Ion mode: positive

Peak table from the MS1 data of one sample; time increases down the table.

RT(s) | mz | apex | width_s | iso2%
4 | 137.960 | 4.1e0 | 5 | -
4 | 152.960 | 3.0e0 | 3 | -
5 | 156.968 | 4.1e0 | 4 | -
6 | 107.947 | 9.4e0 | 6 | -
6 | 161.060 | 3.0e0 | 5 | -
7 | 145.936 | 2.7e1 | 6 | -
7 | 147.059 | 4.1e0 | 4 | -
8 | 158.966 | 7.4e1 | 18 | -
9 | 155.010 | 5.7e0 | 6 | -
10 | 241.903 | 1.0e1 | 3 | -
10 | 135.950 | 1.5e1 | 4 | -
10 | 179.071 | 5.1e0 | 3 | -
11 | 159.975 | 8.1e0 | 3 | -
11 | 157.047 | 5.1e0 | 4 | -
11 | 137.965 | 4.1e0 | 7 | -
12 | 107.953 | 1.0e1 | 4 | -
12 | 129.047 | 6.1e0 | 6 | -
13 | 114.071 | 1.2e1 | 5 | -
13 | 102.946 | 2.0e0 | 3 | -
13 | 260.872 | 3.0e0 | 6 | -
14 | 128.954 | 3.6e1 | 8 | -
15 | 145.945 | 2.7e1 | 7 | -
16 | 130.972 | 4.6e1 | 8 | -
16 | 118.945 | 1.6e1 | 6 | -
16 | 143.961 | 1.9e1 | 6 | -
17 | 107.949 | 1.4e1 | 4 | -
18 | 125.992 | 3.0e0 | 4 | -
19 | 114.077 | 1.5e1 | 8 | -
19 | 249.038 | 4.1e0 | 5 | -
19 | 140.993 | 6.5e0 | 4 | -
19 | 111.966 | 4.7e0 | 4 | -
20 | 135.942 | 7.5e0 | 4 | -
20 | 184.966 | 3.0e0 | 5 | -
21 | 139.030 | 9.1e0 | 5 | -
21 | 115.959 | 5.1e0 | 4 | -
21 | 163.940 | 8.1e0 | 6 | -
22 | 114.975 | 1.2e1 | 3 | -
23 | 119.057 | 5.1e0 | 5 | -
24 | 193.939 | 1.0e1 | 4 | -
24 | 147.975 | 2.0e0 | 5 | -
25 | 135.955 | 1.2e1 | 5 | -
26 | 102.090 | 7.1e0 | 7 | -
26 | 101.960 | 3.0e0 | 4 | -
26 | 130.974 | 3.7e1 | 5 | -
27 | 128.957 | 4.3e1 | 10 | -
27 | 186.950 | 1.5e1 | 6 | -
28 | 115.974 | 8.1e0 | 5 | -
29 | 130.968 | 3.7e1 | 7 | -
30 | 113.968 | 5.5e1 | 16 | -
30 | 107.967 | 5.1e0 | 5 | -
31 | 140.965 | 4.1e0 | 6 | -
31 | 139.967 | 1.2e1 | 3 | -
31 | 303.886 | 9.1e0 | 3 | -
31 | 128.034 | 6.1e0 | 2 | -
31 | 156.974 | 6.1e0 | 6 | -
32 | 114.968 | 9.1e0 | 3 | -
32 | 100.506 | 4.1e0 | 6 | -
33 | 139.998 | 4.9e0 | 4 | -
35 | 128.954 | 3.9e1 | 7 | -
35 | 163.094 | 7.9e0 | 3 | -
35 | 149.956 | 6.1e0 | 4 | -
36 | 130.972 | 4.1e1 | 6 | -
36 | 105.967 | 9.1e0 | 4 | -
37 | 118.947 | 1.4e1 | 6 | -
37 | 158.967 | 6.8e1 | 12 | -
38 | 145.934 | 3.0e1 | 3 | -
38 | 111.027 | 9.1e0 | 4 | -
38 | 101.966 | 6.5e0 | 3 | -
38 | 139.036 | 6.3e0 | 3 | -
38 | 149.046 | 1.6e1 | 6 | -
39 | 408.826 | 4.1e0 | 2 | -
39 | 128.957 | 3.7e1 | 4 | -
39 | 100.940 | 4.1e0 | 3 | -
40 | 156.969 | 2.0e0 | 4 | -
40 | 282.221 | 2.0e0 | 3 | -
41 | 149.049 | 1.0e1 | 4 | -
42 | 105.003 | 4.5e1 | 5 | -
42 | 152.040 | 2.9e1 | 3 | -
43 | 129.037 | 1.0e2 | 4 | -
43 | 612.892 | 1.0e2 | 4 | -
43 | 411.930 | 8.8e1 | 4 | -
43 | 296.950 | 7.6e1 | 3 | -
43 | 645.859 | 7.5e1 | 3 | -
43 | 100.027 | 7.5e1 | 5 | -
43 | 611.893 | 6.8e1 | 3 | -
43 | 529.868 | 6.7e1 | 4 | -
43 | 110.265 | 3.2e1 | 2 | -
43 | 265.938 | 3.0e1 | 3 | -
43 | 149.959 | 3.0e1 | 4 | -
43 | 866.856 | 2.3e1 | 3 | -
43 | 702.793 | 1.1e2 | 3 | -
43 | 450.908 | 6.9e1 | 4 | -
43 | 496.925 | 6.0e1 | 3 | -
43 | 226.990 | 5.5e1 | 3 | -
43 | 615.867 | 5.0e1 | 3 | -
43 | 115.994 | 4.4e1 | 3 | -
43 | 567.852 | 2.8e1 | 4 | -
43 | 760.839 | 2.0e1 | 3 | -
43 | 105.968 | 1.4e1 | 4 | -
44 | 215.922 | 9.6e1 | 4 | -
44 | 713.797 | 3.5e1 | 3 | -
44 | 297.952 | 3.2e1 | 3 | -
44 | 170.078 | 2.6e1 | 3 | -
44 | 441.885 | 9.0e1 | 3 | -
46 | 474.822 | 7.8e1 | 2 | -
47 | 1300.369 | 6.6e1 | 2 | -
48 | 207.899 | 9.9e1 | 2 | -
48 | 872.567 | 6.8e1 | 2 | -
50 | 608.792 | 6.2e1 | 3 | -
50 | 304.152 | 5.6e1 | 4 | -
51 | 120.069 | 8.0e1 | 3 | -
51 | 294.139 | 6.4e1 | 3 | -
52 | 149.068 | 8.8e1 | 5 | -
52 | 177.072 | 6.7e1 | 3 | -
52 | 252.976 | 5.1e1 | 3 | -
53 | 249.038 | 8.3e1 | 3 | -
55 | 109.030 | 5.4e1 | 4 | -
55 | 115.044 | 5.4e1 | 3 | -
56 | 707.215 | 1.1e2 | 5 | -
56 | 514.134 | 8.0e1 | 3 | -
56 | 484.122 | 7.8e1 | 3 | -
56 | 204.097 | 4.1e1 | 3 | -
56 | 491.198 | 9.4e1 | 5 | -
56 | 738.171 | 7.4e1 | 6 | -
56 | 558.094 | 4.4e1 | 5 | -
57 | 134.049 | 8.4e1 | 12 | -
57 | 396.041 | 6.5e1 | 2 | -
57 | 265.025 | 8.1e1 | 6 | -
57 | 247.049 | 7.6e1 | 3 | -
59 | 457.005 | 2.3e1 | 4 | -
59 | 585.119 | 1.1e2 | 4 | -
59 | 519.001 | 6.1e1 | 5 | -
60 | 169.018 | 7.2e1 | 4 | -
60 | 499.125 | 5.4e1 | 5 | -
60 | 157.014 | 2.3e1 | 5 | -
60 | 1239.210 | 4.9e1 | 6 | -
60 | 860.151 | 4.2e1 | 5 | -
60 | 997.048 | 1.9e1 | 3 | -
61 | 518.035 | 3.6e1 | 4 | -
61 | 799.150 | 3.0e1 | 4 | -
61 | 382.734 | 2.1e1 | 5 | -
61 | 113.021 | 1.6e1 | 6 | -
62 | 463.072 | 3.7e1 | 4 | -
62 | 476.171 | 5.8e1 | 6 | -
62 | 576.104 | 3.3e1 | 5 | -
62 | 304.156 | 1.9e1 | 4 | -
62 | 116.077 | 1.7e1 | 4 | -
63 | 396.042 | 5.8e1 | 6 | -
63 | 102.058 | 2.9e1 | 3 | -
64 | 247.049 | 5.7e1 | 8 | -
64 | 533.020 | 1.1e1 | 5 | -
64 | 105.112 | 2.0e1 | 12 | -
64 | 335.068 | 1.7e1 | 4 | -
65 | 115.042 | 2.6e1 | 4 | -
65 | 128.955 | 7.4e0 | 4 | -
66 | 113.971 | 1.6e1 | 7 | -
66 | 324.064 | 8.1e0 | 3 | -
67 | 152.054 | 6.1e0 | 5 | -
69 | 859.153 | 2.6e1 | 3 | -
69 | 367.997 | 1.9e1 | 4 | -
69 | 109.033 | 1.0e1 | 4 | -
70 | 277.035 | 9.2e1 | 6 | -
70 | 111.033 | 1.9e1 | 4 | -
70 | 114.075 | 1.1e1 | 4 | -
70 | 113.961 | 1.2e1 | 4 | -
71 | 102.054 | 2.2e1 | 5 | -
71 | 523.978 | 5.1e0 | 6 | -
71 | 487.053 | 1.2e1 | 6 | -
71 | 113.033 | 1.1e1 | 10 | -
71 | 120.076 | 9.5e0 | 4 | -
72 | 431.004 | 5.1e0 | 4 | -
73 | 123.052 | 1.0e1 | 4 | -
73 | 163.105 | 9.2e0 | 5 | -
73 | 377.999 | 7.1e0 | 5 | -
74 | 383.085 | 9.5e1 | 6 | -
74 | 247.052 | 3.9e1 | 5 | -
75 | 215.012 | 1.4e1 | 4 | -
75 | 116.072 | 8.3e0 | 3 | -
76 | 116.038 | 1.1e1 | 4 | -
77 | 106.044 | 6.1e0 | 4 | -
78 | 116.042 | 1.4e1 | 3 | -
79 | 101.025 | 2.1e1 | 3 | -
79 | 115.053 | 1.8e1 | 4 | -
79 | 149.030 | 7.1e0 | 5 | -
80 | 147.083 | 3.5e1 | 3 | -
80 | 157.021 | 4.6e1 | 9 | -
80 | 189.042 | 4.5e1 | 7 | -
80 | 744.084 | 1.0e1 | 3 | -
81 | 130.052 | 4.8e1 | 2 | -
81 | 230.997 | 4.4e1 | 5 | -
81 | 115.033 | 1.8e1 | 4 | -
82 | 407.986 | 1.7e1 | 6 | -
82 | 215.014 | 1.5e1 | 5 | -
82 | 114.084 | 8.1e0 | 6 | -
84 | 393.010 | 1.0e1 | 3 | -
84 | 157.016 | 3.9e1 | 4 | -
84 | 449.943 | 1.1e1 | 3 | -
85 | 158.968 | 1.9e1 | 6 | -
85 | 135.039 | 1.0e1 | 4 | -
85 | 277.045 | 8.4e1 | 3 | -
85 | 123.057 | 3.1e1 | 4 | -
85 | 141.963 | 2.8e1 | 3 | -
85 | 113.963 | 1.8e1 | 5 | -
85 | 421.021 | 1.3e1 | 5 | -
86 | 433.001 | 1.8e1 | 4 | -
86 | 465.970 | 1.7e1 | 4 | -
86 | 105.112 | 4.8e0 | 4 | -
86 | 571.100 | 4.7e0 | 4 | -
87 | 129.019 | 8.3e1 | 9 | -
87 | 308.093 | 5.5e1 | 6 | -
88 | 247.050 | 1.5e1 | 10 | -
88 | 118.086 | 1.1e1 | 5 | -
88 | 263.967 | 2.5e1 | 4 | -
89 | 143.041 | 7.9e1 | 6 | -
89 | 125.027 | 8.9e1 | 4 | -
89 | 141.023 | 8.5e1 | 3 | -
89 | 449.975 | 8.4e1 | 4 | -
89 | 227.022 | 6.7e1 | 4 | -
89 | 405.992 | 6.3e1 | 3 | -
89 | 148.067 | 6.1e1 | 9 | -
89 | 664.118 | 2.9e1 | 4 | -
89 | 304.158 | 1.1e1 | 4 | -
91 | 111.011 | 1.0e2 | 5 | -
91 | 231.000 | 7.7e1 | 3 | -
91 | 189.127 | 3.6e1 | 4 | -
91 | 676.194 | 4.1e0 | 3 | -
91 | 674.186 | 3.8e1 | 4 | -
91 | 116.075 | 1.8e1 | 5 | -
91 | 101.029 | 7.1e0 | 6 | -
92 | 261.054 | 2.0e1 | 6 | -
92 | 429.022 | 7.5e0 | 6 | -
93 | 164.092 | 5.1e0 | 5 | -
93 | 391.002 | 1.3e1 | 3 | -
93 | 190.074 | 1.1e1 | 3 | -
94 | 113.037 | 4.1e1 | 3 | -
94 | 348.086 | 5.0e1 | 6 | -
94 | 104.106 | 3.7e1 | 10 | -
94 | 188.105 | 1.8e1 | 6 | -
94 | 113.966 | 1.8e1 | 5 | -
95 | 136.076 | 6.3e0 | 4 | -
96 | 381.082 | 8.4e1 | 4 | -
97 | 141.965 | 3.2e1 | 7 | -
97 | 169.015 | 1.3e1 | 3 | -
97 | 256.131 | 3.1e1 | 4 | -
98 | 228.976 | 3.5e1 | 8 | -
98 | 229.156 | 3.1e1 | 3 | -
99 | 149.049 | 1.4e1 | 4 | -
99 | 155.006 | 5.1e0 | 3 | -
100 | 186.958 | 7.3e0 | 3 | -
100 | 165.058 | 3.2e1 | 4 | -
100 | 143.028 | 1.4e1 | 4 | -
101 | 148.064 | 2.9e1 | 3 | -
101 | 111.023 | 1.4e1 | 6 | -
101 | 114.076 | 1.3e1 | 7 | -
101 | 115.046 | 1.3e1 | 3 | -
102 | 241.160 | 1.1e1 | 4 | -
102 | 203.056 | 8.1e0 | 2 | -
103 | 190.078 | 1.5e1 | 4 | -
103 | 160.109 | 8.1e0 | 3 | -
103 | 228.035 | 6.1e0 | 4 | -
105 | 113.033 | 3.5e1 | 2 | -
105 | 135.952 | 1.0e1 | 6 | -
105 | 229.953 | 6.3e0 | 3 | -
106 | 102.095 | 8.1e0 | 7 | -
106 | 117.940 | 7.1e0 | 4 | -
106 | 115.039 | 1.2e1 | 10 | -
108 | 158.967 | 3.8e1 | 3 | -
108 | 127.037 | 1.6e1 | 5 | -
108 | 292.037 | 1.0e1 | 3 | -
108 | 514.136 | 1.1e2 | 3 | -
108 | 538.134 | 4.1e1 | 4 | -
108 | 102.132 | 1.3e1 | 4 | -
109 | 148.063 | 2.6e1 | 7 | -
109 | 130.967 | 1.7e1 | 7 | -
109 | 440.036 | 9.1e0 | 4 | -
109 | 145.046 | 8.4e0 | 3 | -
110 | 229.162 | 7.8e1 | 4 | -
110 | 114.046 | 2.6e1 | 3 | -
110 | 133.057 | 8.1e0 | 4 | -
111 | 104.108 | 1.7e1 | 4 | -
111 | 163.100 | 1.3e1 | 5 | -
112 | 183.090 | 1.1e2 | 5 | -
112 | 119.054 | 5.2e1 | 6 | -
112 | 219.144 | 4.1e1 | 3 | -
112 | 218.964 | 7.9e0 | 4 | -
112 | 147.048 | 1.0e2 | 3 | -
112 | 123.047 | 9.6e1 | 4 | -
112 | 355.079 | 5.4e1 | 4 | -
113 | 484.121 | 9.7e1 | 4 | -
113 | 241.162 | 6.7e1 | 5 | -
113 | 189.963 | 4.7e1 | 4 | -
113 | 408.997 | 2.1e1 | 3 | -
113 | 152.060 | 4.5e1 | 4 | -
113 | 173.963 | 7.1e0 | 3 | -
114 | 170.054 | 6.4e1 | 4 | -
114 | 152.065 | 5.7e1 | 3 | -
114 | 113.966 | 3.3e1 | 5 | -
114 | 217.955 | 2.7e1 | 3 | -
115 | 189.127 | 4.9e1 | 3 | -
115 | 120.086 | 1.1e1 | 6 | -
115 | 116.078 | 2.3e1 | 3 | -
115 | 112.974 | 5.1e0 | 4 | -
117 | 636.047 | 4.1e0 | 3 | -
117 | 615.151 | 2.0e1 | 3 | -
117 | 284.100 | 1.6e1 | 5 | -
117 | 252.103 | 8.7e0 | 3 | -
118 | 121.067 | 2.6e1 | 4 | -
118 | 588.120 | 1.0e2 | 2 | -
118 | 141.967 | 3.8e1 | 5 | -
118 | 129.108 | 6.1e0 | 3 | -
119 | 137.067 | 1.0e2 | 5 | -
120 | 276.152 | 1.3e1 | 5 | -
120 | 116.070 | 4.9e1 | 2 | -
121 | 261.055 | 1.0e1 | 4 | -
122 | 133.109 | 9.0e1 | 3 | -
122 | 288.212 | 3.5e1 | 4 | -
123 | 128.956 | 3.4e1 | 8 | -
124 | 169.026 | 9.1e0 | 6 | -
124 | 347.204 | 7.1e0 | 3 | -
125 | 158.969 | 5.5e1 | 10 | -
125 | 613.168 | 8.2e0 | 6 | -
126 | 147.068 | 1.0e1 | 4 | -
126 | 247.143 | 6.1e0 | 3 | -
126 | 288.210 | 1.6e1 | 3 | -
126 | 104.102 | 5.1e0 | 4 | -
127 | 139.017 | 8.6e0 | 4 | -
127 | 111.970 | 5.1e0 | 4 | -
127 | 499.171 | 3.2e0 | 6 | -
127 | 303.171 | 6.2e0 | 4 | -
128 | 141.964 | 5.1e1 | 22 | -
128 | 127.063 | 4.1e0 | 3 | -
129 | 129.104 | 6.1e0 | 6 | -
129 | 148.056 | 8.1e0 | 5 | -
130 | 478.106 | 3.8e1 | 3 | -
130 | 102.095 | 7.1e0 | 8 | -
131 | 145.054 | 1.8e1 | 5 | -
131 | 130.050 | 1.5e1 | 2 | -
131 | 185.974 | 7.0e0 | 3 | -
132 | 568.146 | 1.0e2 | 5 | -
132 | 148.064 | 9.1e0 | 4 | -
132 | 150.064 | 8.4e0 | 4 | -
132 | 117.938 | 8.1e0 | 4 | -
133 | 114.972 | 1.7e1 | 11 | -
133 | 269.112 | 4.0e1 | 3 | -
133 | 299.079 | 1.4e1 | 3 | -
133 | 114.072 | 1.2e1 | 4 | -
134 | 164.090 | 1.0e1 | 4 | -
135 | 158.964 | 5.9e1 | 4 | -
135 | 151.098 | 5.0e1 | 4 | -
135 | 307.059 | 1.7e1 | 4 | -
135 | 129.035 | 7.4e0 | 2 | -
135 | 141.960 | 3.4e1 | 4 | -
135 | 253.142 | 2.6e1 | 3 | -
135 | 336.120 | 1.3e1 | 3 | -
135 | 127.047 | 8.1e0 | 4 | -
136 | 427.073 | 4.1e0 | 4 | -
136 | 121.036 | 1.2e1 | 5 | -
137 | 551.249 | 4.8e0 | 5 | -
138 | 293.113 | 1.8e1 | 4 | -
138 | 431.207 | 7.4e0 | 4 | -
139 | 427.073 | 4.1e0 | 4 | -
140 | 345.236 | 7.0e0 | 4 | -
140 | 102.094 | 7.1e0 | 2 | -
141 | 130.974 | 4.1e1 | 4 | -
141 | 134.043 | 4.1e0 | 4 | -
142 | 287.156 | 1.0e1 | 2 | -
143 | 179.056 | 3.4e1 | 5 | -
143 | 361.191 | 7.1e0 | 5 | -
143 | 128.952 | 4.0e1 | 4 | -
143 | 102.089 | 5.1e0 | 4 | -
144 | 145.952 | 7.1e0 | 4 | -
144 | 130.969 | 4.3e1 | 3 | -
144 | 535.113 | 1.7e1 | 4 | -
145 | 121.089 | 5.6e1 | 4 | -
145 | 260.180 | 9.1e0 | 3 | -
145 | 321.098 | 9.2e1 | 5 | -
145 | 171.037 | 1.5e1 | 4 | -
145 | 103.081 | 1.4e1 | 3 | -
145 | 112.016 | 4.4e0 | 4 | -
146 | 120.080 | 1.5e1 | 4 | -
146 | 145.937 | 1.1e1 | 6 | -
147 | 247.141 | 9.1e1 | 5 | -
147 | 186.960 | 2.7e1 | 5 | -
148 | 417.244 | 1.7e1 | 3 | -
148 | 158.968 | 7.2e1 | 16 | -
149 | 128.953 | 4.6e1 | 7 | -
149 | 286.184 | 6.6e1 | 3 | -
150 | 434.156 | 6.1e1 | 4 | -
150 | 100.511 | 6.1e0 | 11 | -
150 | 139.028 | 1.0e1 | 4 | -
151 | 157.138 | 9.2e0 | 5 | -
152 | 168.084 | 1.3e1 | 4 | -
152 | 131.053 | 9.4e1 | 3 | -
152 | 103.053 | 4.3e1 | 3 | -
152 | 107.054 | 2.5e1 | 3 | -
152 | 482.202 | 7.7e0 | 3 | -
153 | 114.965 | 1.1e1 | 3 | -
153 | 140.076 | 3.0e0 | 3 | -
153 | 745.392 | 5.5e1 | 5 | -
154 | 272.170 | 5.6e0 | 4 | -
